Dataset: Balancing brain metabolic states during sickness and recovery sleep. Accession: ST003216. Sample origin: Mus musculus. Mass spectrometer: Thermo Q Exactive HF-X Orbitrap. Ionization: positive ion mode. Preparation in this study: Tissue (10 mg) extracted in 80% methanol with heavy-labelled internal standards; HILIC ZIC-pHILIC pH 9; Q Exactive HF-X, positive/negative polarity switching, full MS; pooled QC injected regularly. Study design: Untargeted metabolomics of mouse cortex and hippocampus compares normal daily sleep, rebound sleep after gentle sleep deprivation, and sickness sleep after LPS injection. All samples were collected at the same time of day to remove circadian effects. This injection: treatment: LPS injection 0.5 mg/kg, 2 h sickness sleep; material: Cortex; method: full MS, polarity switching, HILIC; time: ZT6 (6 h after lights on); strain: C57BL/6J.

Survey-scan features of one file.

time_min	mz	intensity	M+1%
0.08	114.066	3.0e6	-
0.10	85.076	6.5e5	-
0.10	73.076	3.0e5	-
0.15	118.086	4.1e6	-
0.17	190.107	2.0e6	-
0.17	85.076	1.1e6	-
0.19	171.113	5.5e6	-
0.19	132.102	1.6e6	-
0.21	118.086	4.2e6	-
0.29	85.076	1.6e6	-
0.33	126.102	5.2e5	-
0.33	111.092	2.6e5	-
0.40	171.113	5.3e6	-
0.44	239.139	4.7e6	-
0.63	85.076	2.5e6	-
0.63	98.071	8.5e5	-
0.63	103.087	7.5e5	-
0.63	112.087	6.7e5	-
0.63	110.071	5.4e5	-
0.63	126.102	3.8e5	-
0.63	76.039	3.1e5	-
0.74	85.076	1.0e6	-
0.74	103.087	3.4e5	-
0.86	212.089	3.4e5	-
0.92	98.071	1.5e6	-
0.92	85.076	1.4e6	-
0.92	112.087	8.9e5	-
0.92	110.071	8.1e5	-
0.92	122.071	6.1e5	-
0.92	103.087	5.2e5	-
0.92	97.076	5.0e5	-
0.92	111.092	3.4e5	-
0.92	125.082	3.3e5	-
0.92	137.082	3.3e5	-
0.92	163.098	2.6e5	-
0.97	128.045	2.6e5	-
1.09	214.091	1.8e6	-
1.11	85.076	1.4e6	-
1.11	112.087	1.2e6	-
1.11	103.087	4.6e5	-
